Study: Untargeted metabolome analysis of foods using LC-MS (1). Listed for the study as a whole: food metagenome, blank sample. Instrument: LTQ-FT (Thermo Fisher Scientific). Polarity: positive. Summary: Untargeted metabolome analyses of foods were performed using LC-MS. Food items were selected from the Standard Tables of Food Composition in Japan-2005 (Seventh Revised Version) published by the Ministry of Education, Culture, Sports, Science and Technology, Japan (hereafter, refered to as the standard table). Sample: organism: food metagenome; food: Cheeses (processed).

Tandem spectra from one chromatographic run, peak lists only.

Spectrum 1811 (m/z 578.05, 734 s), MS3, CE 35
# Peak m/z;Relative intensity
244.2151;5
504.8358;3
509.4069;26
510.0678;7
560.2698;7
569.0815;100
570.0462;6

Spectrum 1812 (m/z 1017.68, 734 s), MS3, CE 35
# Peak m/z;Relative intensity
339.1434;2
436.3385;11
542.3132;3
547.5336;4
564.3560;7
603.3975;2
671.7711;2
679.4454;21
687.6366;2
705.4777;4
739.5187;4
756.4983;11
757.4020;12
758.0231;4
774.5391;100
999.6470;2
1000.6094;18

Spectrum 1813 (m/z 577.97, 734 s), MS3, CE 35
# Peak m/z;Relative intensity
244.0942;6
436.6257;5
447.5797;2
495.9346;2
505.0562;6
509.5843;23
560.7200;5
569.1585;100
570.8433;3

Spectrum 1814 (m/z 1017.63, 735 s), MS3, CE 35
# Peak m/z;Relative intensity
436.3671;7
458.4490;4
547.5757;3
564.5483;12
604.4682;4
661.7753;2
679.4005;7
688.3512;5
739.4026;8
746.5362;2
756.6122;11
757.6677;9
774.6135;100
807.6364;3
871.7366;4
982.8564;3
999.6282;4
1000.7644;14

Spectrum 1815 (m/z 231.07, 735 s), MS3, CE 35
# Peak m/z;Relative intensity
167.9334;2
169.9946;49
185.0466;5
186.9615;9
203.1336;100
213.0621;26

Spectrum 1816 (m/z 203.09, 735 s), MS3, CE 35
# Peak m/z;Relative intensity
140.1081;9
159.0253;4
167.8835;100
185.0002;36
185.8899;6

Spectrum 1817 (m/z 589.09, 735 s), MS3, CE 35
# Peak m/z;Relative intensity
235.2737;2
330.3414;4
516.0379;4
520.3878;5
521.0372;4
580.0970;100

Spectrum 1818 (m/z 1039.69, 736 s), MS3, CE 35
# Peak m/z;Relative intensity
598.5803;4
655.5657;3
683.3728;5
701.3949;4
768.6613;10
796.6118;5
814.5146;5
829.5933;3
865.6936;3
893.7632;7
911.7075;43
912.8888;3
977.5496;5
994.7794;14
995.9172;3
1021.8641;29
1022.6761;100
1023.5385;7

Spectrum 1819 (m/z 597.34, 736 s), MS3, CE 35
# Peak m/z;Relative intensity
212.1418;3
213.1036;2
230.1821;7
240.1355;3
324.1909;4
340.3598;6
341.2900;12
358.2010;6
368.2370;11
478.1807;3
496.2636;3
553.2615;4
563.2482;10
580.2114;100

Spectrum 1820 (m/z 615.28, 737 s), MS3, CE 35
# Peak m/z;Relative intensity
496.1796;9
580.4084;5
597.4415;100
598.3759;2

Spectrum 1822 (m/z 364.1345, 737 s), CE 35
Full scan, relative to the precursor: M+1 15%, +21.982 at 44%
# Peak m/z;Relative intensity
203.0737;8
230.9966;100
346.1123;6

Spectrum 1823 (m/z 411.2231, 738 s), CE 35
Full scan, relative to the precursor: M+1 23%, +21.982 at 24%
# Peak m/z;Relative intensity
128.9728;8
129.9530;25
147.0324;74
191.9567;4
193.1216;2
237.1626;49
265.0284;58
283.1284;5
292.3287;3
310.3037;23
332.3045;3
351.3235;9
357.2237;2
358.2441;14
367.3128;69
375.2935;15
376.2688;4
393.3444;100

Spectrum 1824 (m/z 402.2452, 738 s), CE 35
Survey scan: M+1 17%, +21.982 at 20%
# Peak m/z;Relative intensity
242.2815;2
270.1840;12
367.3345;3
368.2674;4
385.3703;100

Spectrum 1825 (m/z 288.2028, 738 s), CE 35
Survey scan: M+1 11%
# Peak m/z;Relative intensity
140.0564;4
156.0708;9
157.0055;7
157.9981;7
175.0725;40
228.2744;6
229.1497;15
253.1365;15
254.2197;4
270.2032;30
271.2794;100

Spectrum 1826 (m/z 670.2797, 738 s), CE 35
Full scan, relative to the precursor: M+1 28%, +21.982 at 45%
# Peak m/z;Relative intensity
503.3986;2
572.3892;100

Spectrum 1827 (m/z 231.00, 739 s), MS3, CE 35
# Peak m/z;Relative intensity
169.9592;58
185.1142;4
187.0897;8
203.0669;100
213.0000;33

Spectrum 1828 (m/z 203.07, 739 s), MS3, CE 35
# Peak m/z;Relative intensity
140.0127;10
157.9458;3
159.1133;2
167.8536;100
185.0395;58
185.9573;8

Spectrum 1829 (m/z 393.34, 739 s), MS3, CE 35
# Peak m/z;Relative intensity
307.2732;3
327.1568;5
351.2849;100
357.2409;3
375.3178;18
376.3020;6

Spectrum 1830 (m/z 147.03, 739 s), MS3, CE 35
# Peak m/z;Relative intensity
129.1627;13
130.0357;100

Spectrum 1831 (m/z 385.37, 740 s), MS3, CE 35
# Peak m/z;Relative intensity
210.2202;3
225.0807;3
242.1939;5
252.0205;2
269.2600;42
270.2950;12
287.2977;13
296.2828;7
313.2587;57
323.3725;11
326.2758;3
350.3681;4
367.3002;100
368.2802;50

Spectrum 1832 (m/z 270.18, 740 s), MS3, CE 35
# Peak m/z;Relative intensity
155.9534;2
156.8464;6
211.1689;29
225.2317;3
228.3577;4
242.1844;100
253.2441;40

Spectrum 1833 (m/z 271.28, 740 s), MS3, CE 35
# Peak m/z;Relative intensity
112.0974;5
114.9351;3
139.9542;3
156.1255;19
158.1027;19
208.1409;4
210.1220;5
225.1954;30
228.1396;100
254.1497;36

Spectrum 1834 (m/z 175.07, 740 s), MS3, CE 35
# Peak m/z;Relative intensity
59.9388;21
69.9303;5
112.1856;7
114.0919;2
115.0113;2
115.9776;33
130.0585;25
140.0879;3
157.1711;100
158.0249;93

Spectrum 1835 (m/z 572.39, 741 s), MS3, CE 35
# Peak m/z;Relative intensity
239.2347;12
240.0879;17
252.2049;12
257.2636;26
258.2427;40
275.2716;47
298.1576;28
315.1917;15
386.3815;20
398.2775;31
408.1996;24
416.3336;27
426.3073;56
527.4239;15
536.6180;23
537.4329;46
554.3670;90
555.3065;100

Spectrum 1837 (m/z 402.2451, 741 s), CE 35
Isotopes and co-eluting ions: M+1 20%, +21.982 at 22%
# Peak m/z;Relative intensity
242.2246;2
270.1998;9
367.3985;3
368.2874;4
385.2782;100

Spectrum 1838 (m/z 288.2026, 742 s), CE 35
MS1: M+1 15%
# Peak m/z;Relative intensity
140.0103;2
156.0936;12
157.1386;8
158.0490;6
175.1216;41
228.1843;7
229.2265;15
253.2079;16
254.1126;3
270.2642;32
271.2957;100

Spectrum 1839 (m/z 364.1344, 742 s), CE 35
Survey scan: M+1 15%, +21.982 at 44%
# Peak m/z;Relative intensity
203.0293;9
217.0491;4
231.0779;100
346.2284;7

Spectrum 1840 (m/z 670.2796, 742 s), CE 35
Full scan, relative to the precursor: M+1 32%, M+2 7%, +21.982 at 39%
# Peak m/z;Relative intensity
439.2742;2
503.3878;3
555.3968;2
572.3989;100
652.3221;2

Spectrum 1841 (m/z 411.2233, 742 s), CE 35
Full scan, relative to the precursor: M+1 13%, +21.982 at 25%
# Peak m/z;Relative intensity
128.9599;17
130.0567;13
146.9992;77
237.1803;61
265.0728;51
283.1950;7
292.1964;7
310.3186;33
327.0508;3
332.1447;8
349.2569;2
351.2858;6
358.2620;14
367.2594;100
375.3265;11
376.3236;5
393.2802;71
401.4678;2

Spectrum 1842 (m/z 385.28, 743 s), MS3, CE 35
# Peak m/z;Relative intensity
157.0885;2
210.0891;2
225.2358;3
242.2680;4
252.3521;2
253.2096;3
269.2297;42
270.3028;9
287.3491;13
296.1417;6
313.3790;64
323.3404;11
326.2428;4
350.1925;3
367.3268;100
368.3184;53

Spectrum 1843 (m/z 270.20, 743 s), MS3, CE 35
# Peak m/z;Relative intensity
156.3362;2
157.1366;8
210.4217;7
211.1541;19
225.1592;2
242.2370;100
253.2370;31

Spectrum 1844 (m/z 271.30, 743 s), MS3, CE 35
# Peak m/z;Relative intensity
140.1407;3
156.0375;30
158.0906;16
182.1215;2
208.0645;4
210.2000;3
225.2314;26
228.2391;100
254.1831;41

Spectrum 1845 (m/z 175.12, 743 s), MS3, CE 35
# Peak m/z;Relative intensity
59.9590;23
112.1003;8
113.7882;5
116.0149;49
130.0526;56
132.9514;2
157.0000;100
158.0350;79

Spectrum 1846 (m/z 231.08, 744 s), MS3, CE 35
# Peak m/z;Relative intensity
170.0157;58
185.1303;6
187.0692;7
203.0313;100
212.9968;39

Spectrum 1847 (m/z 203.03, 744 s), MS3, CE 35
# Peak m/z;Relative intensity
119.0681;9
140.1348;7
140.9827;8
158.9678;10
167.8629;100
185.0760;78

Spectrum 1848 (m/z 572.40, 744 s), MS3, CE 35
# Peak m/z;Relative intensity
240.1425;22
253.2413;11
257.0773;18
258.2128;35
275.3137;38
298.1613;31
315.1669;10
398.3975;16
408.2337;15
416.3130;23
426.3071;49
444.1713;9
509.5405;9
527.3720;11
536.4182;10
537.3815;35
554.3931;52
555.4545;100

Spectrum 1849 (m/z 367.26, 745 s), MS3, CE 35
# Peak m/z;Relative intensity
128.7440;19
136.2081;4
147.1024;50
193.2043;9
220.9124;8
292.1288;23
314.0829;18
331.3251;9
332.3081;100
349.3879;6

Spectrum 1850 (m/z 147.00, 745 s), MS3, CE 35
# Peak m/z;Relative intensity
101.1457;2
128.9631;12
130.0264;100

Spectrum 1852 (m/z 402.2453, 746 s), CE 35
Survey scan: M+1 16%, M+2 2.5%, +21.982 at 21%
# Peak m/z;Relative intensity
270.1974;10
288.3022;2
368.3601;3
385.2558;100

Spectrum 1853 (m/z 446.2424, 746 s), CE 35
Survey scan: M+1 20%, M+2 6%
# Peak m/z;Relative intensity
129.0432;2
147.0025;3
209.1990;3
226.0802;27
244.1406;100
300.2505;3
315.2607;4
331.2059;3
428.3130;7
429.2230;3

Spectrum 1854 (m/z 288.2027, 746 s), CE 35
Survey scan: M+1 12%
# Peak m/z;Relative intensity
140.0599;3
156.0459;9
156.9924;7
158.1183;6
175.0686;40
228.1575;6
229.1385;16
253.2419;12
270.2256;24
271.2034;100

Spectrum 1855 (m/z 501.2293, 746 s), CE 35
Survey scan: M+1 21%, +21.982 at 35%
# Peak m/z;Relative intensity
261.2307;3
351.2377;5
369.2285;12
387.2662;8
466.3644;9
483.5608;20
484.2575;100

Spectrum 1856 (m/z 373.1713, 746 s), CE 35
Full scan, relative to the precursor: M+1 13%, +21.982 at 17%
# Peak m/z;Relative intensity
129.0224;39
130.0261;41
147.0430;99
175.0680;22
209.1918;4
226.1072;34
227.0953;16
243.9932;8
257.9583;6
262.1866;6
294.3666;5
311.3423;14
319.1514;11
328.1845;19
337.1329;30
338.3018;13
355.2163;100
356.3043;65

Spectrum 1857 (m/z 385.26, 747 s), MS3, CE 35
# Peak m/z;Relative intensity
210.1643;2
225.1639;3
242.2375;2
252.4106;4
253.1450;2
269.2173;42
270.3282;9
287.3389;13
296.3095;7
313.2879;60
323.3361;11
325.4766;2
326.3065;4
350.2791;4
367.3107;100
368.2353;59

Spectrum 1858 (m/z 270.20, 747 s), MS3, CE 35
# Peak m/z;Relative intensity
156.1188;3
156.9495;5
209.4280;3
210.1046;3
211.0937;33
242.2361;100
253.1933;48

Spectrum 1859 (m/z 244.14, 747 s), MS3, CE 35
# Peak m/z;Relative intensity
83.8627;4
116.0297;2
129.0309;24
130.1450;3
147.0895;11
181.1009;10
199.2522;4
209.1768;9
226.0949;100
227.0786;16

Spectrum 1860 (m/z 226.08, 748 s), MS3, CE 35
# Peak m/z;Relative intensity
129.0560;100
209.1653;65

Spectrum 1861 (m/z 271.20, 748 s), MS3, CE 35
# Peak m/z;Relative intensity
112.0096;4
140.0269;4
156.1627;25
158.0821;22
208.2095;6
210.3017;4
225.1347;26
228.1688;100
253.1810;2
254.2601;28

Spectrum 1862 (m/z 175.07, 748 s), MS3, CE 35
# Peak m/z;Relative intensity
60.0239;16
111.8658;8
112.6632;4
115.2772;4
115.9178;41
130.0604;45
131.2850;3
139.9405;7
157.0011;68
158.0901;100

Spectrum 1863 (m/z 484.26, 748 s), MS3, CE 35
# Peak m/z;Relative intensity
209.1791;6
226.1221;5
244.1117;5
333.2241;2
350.4513;3
351.3860;7
368.4388;7
369.3115;15
379.1695;7
397.4000;3
412.2525;12
420.3478;5
448.3925;6
466.3005;100

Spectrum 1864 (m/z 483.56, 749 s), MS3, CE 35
# Peak m/z;Relative intensity
165.1125;3
208.9492;2
222.2196;2
226.2828;6
244.0376;2
350.3221;3
351.3150;8
368.1422;6
369.2998;8
379.3044;10
412.4775;6
422.2124;4
448.3079;9
449.2914;3
456.3100;3
465.3607;5
466.2837;100

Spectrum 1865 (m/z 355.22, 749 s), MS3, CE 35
# Peak m/z;Relative intensity
128.8274;17
209.2896;16
226.2103;100
227.2277;14
254.1502;14
264.3017;15
275.0011;27
284.2324;15
291.4263;27
292.1104;5
309.5047;19
310.2157;47
311.1742;45
320.2981;27
328.4457;7
337.2700;49
338.2726;7
345.7660;26

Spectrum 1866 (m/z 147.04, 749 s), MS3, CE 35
# Peak m/z;Relative intensity
129.2723;15
130.0116;100

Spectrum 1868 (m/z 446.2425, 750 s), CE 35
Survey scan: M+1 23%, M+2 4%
# Peak m/z;Relative intensity
129.0713;4
147.0802;2
209.0773;3
226.1758;25
227.0784;2
244.2213;100
300.1897;4
315.2421;5
428.2220;3

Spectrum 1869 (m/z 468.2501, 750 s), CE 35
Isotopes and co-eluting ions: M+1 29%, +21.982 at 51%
# Peak m/z;Relative intensity
218.1109;5
223.1436;2
234.1769;9
243.1421;6
251.1998;51
322.2261;45
340.2244;100
355.1794;7
433.2308;8
450.2928;29
451.3199;4

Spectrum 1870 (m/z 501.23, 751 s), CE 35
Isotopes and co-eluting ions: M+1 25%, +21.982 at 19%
# Peak m/z;Relative intensity
261.1667;7
320.9324;3
351.3011;5
369.1909;12
387.2758;10
465.3049;3
466.4276;7
483.4762;17
484.2893;100

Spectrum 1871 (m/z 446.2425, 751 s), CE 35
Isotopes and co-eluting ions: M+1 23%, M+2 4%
# Peak m/z;Relative intensity
129.0848;3
209.2007;4
226.1462;25
227.1433;4
244.1602;100
245.1673;13
300.1199;3
315.2662;4
428.3165;3
429.3265;4

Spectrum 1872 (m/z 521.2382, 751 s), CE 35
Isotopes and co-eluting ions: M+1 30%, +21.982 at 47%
# Peak m/z;Relative intensity
222.1663;5
240.1383;19
258.1820;7
264.0639;7
354.2862;4
372.3850;10
392.3528;3
403.3453;5
485.2984;4
486.2779;17
503.3172;100
504.3359;8

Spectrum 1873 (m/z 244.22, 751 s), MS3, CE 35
# Peak m/z;Relative intensity
84.0134;2
100.9318;3
129.1402;18
146.9854;10
181.1104;10
199.1795;3
209.2176;4
226.1354;100
227.2029;13

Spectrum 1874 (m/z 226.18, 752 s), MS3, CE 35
# Peak m/z;Relative intensity
129.0348;100
209.0237;48

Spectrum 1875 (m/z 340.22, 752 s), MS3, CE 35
# Peak m/z;Relative intensity
137.9973;4
243.1308;100

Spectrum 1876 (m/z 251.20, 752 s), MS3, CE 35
# Peak m/z;Relative intensity
85.9591;2
110.0446;23
137.8887;8
166.0836;94
178.1741;19
206.0714;17
223.2110;100
233.4053;8
234.2128;58

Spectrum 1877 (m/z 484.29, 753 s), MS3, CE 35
# Peak m/z;Relative intensity
137.1660;2
241.1440;3
244.0989;3
268.2708;4
288.3878;3
333.2543;3
350.3923;9
351.2927;3
355.2131;3
368.2286;6
369.2334;13
373.5464;3
379.2709;8
397.0747;4
412.3032;4
420.3302;5
448.2541;7
466.2397;100

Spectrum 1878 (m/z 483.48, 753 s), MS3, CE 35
# Peak m/z;Relative intensity
138.7170;3
226.2163;5
244.2524;5
350.6914;3
351.3469;12
368.2655;12
369.3752;23
379.3011;6
412.3151;5
422.4928;4
439.3620;6
448.1936;6
449.4686;3
456.2254;4
465.4643;9
466.2982;100
467.4291;4
474.1474;3

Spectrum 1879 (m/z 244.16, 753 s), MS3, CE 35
# Peak m/z;Relative intensity
83.9739;3
129.0873;24
147.0350;11
181.1151;16
199.1276;5
209.1963;8
226.1181;100
227.1991;18

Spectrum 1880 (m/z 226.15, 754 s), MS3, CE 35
# Peak m/z;Relative intensity
99.2619;4
129.0081;100
138.7544;6
209.1477;77

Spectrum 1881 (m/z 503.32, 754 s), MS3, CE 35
# Peak m/z;Relative intensity
205.0278;6
222.1675;17
228.9991;8
240.1599;100
246.0140;7
247.0280;25
264.0873;47
309.0710;11
336.2776;17
337.3042;9
354.2103;49
372.2273;15
409.3432;11
410.2893;20
420.4890;6
468.3059;26
485.2971;61
486.3018;88

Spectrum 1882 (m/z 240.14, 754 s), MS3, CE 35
# Peak m/z;Relative intensity
129.0491;36
195.1896;3
222.1142;100

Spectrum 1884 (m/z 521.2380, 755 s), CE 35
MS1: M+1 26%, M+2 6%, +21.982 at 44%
# Peak m/z;Relative intensity
222.1715;4
240.2120;21
258.1774;7
264.0513;7
354.2746;4
372.3325;11
468.1751;2
485.5032;4
486.2857;20
503.3105;100
504.2591;8

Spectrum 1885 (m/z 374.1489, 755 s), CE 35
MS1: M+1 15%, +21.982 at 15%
# Peak m/z;Relative intensity
225.0533;24
237.1414;4
308.2971;5
338.2396;5
356.2065;100

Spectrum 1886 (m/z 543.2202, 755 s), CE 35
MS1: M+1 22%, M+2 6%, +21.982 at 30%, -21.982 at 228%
# Peak m/z;Relative intensity
280.3159;3
283.2782;6
394.2457;8
395.2761;8
412.2703;54
414.2765;100
525.2940;38
526.2976;22

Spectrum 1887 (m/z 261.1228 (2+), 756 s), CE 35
# Peak m/z;Relative intensity
252.1104;100

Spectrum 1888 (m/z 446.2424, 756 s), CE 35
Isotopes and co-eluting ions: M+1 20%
# Peak m/z;Relative intensity
129.0549;3
147.1182;2
209.1428;4
226.2001;22
244.1356;100
300.1832;4
315.2245;4
371.3132;2
393.8868;2
428.1915;5
437.0962;9

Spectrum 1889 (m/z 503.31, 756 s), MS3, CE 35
# Peak m/z;Relative intensity
222.2391;19
240.1300;100
246.3015;12
247.1005;25
264.1468;69
309.1317;12
325.9910;7
336.2623;17
337.2659;10
354.2193;68
372.4260;17
409.3156;14
410.2447;20
420.4578;7
467.5235;7
468.2492;25
485.3205;69
486.3523;78
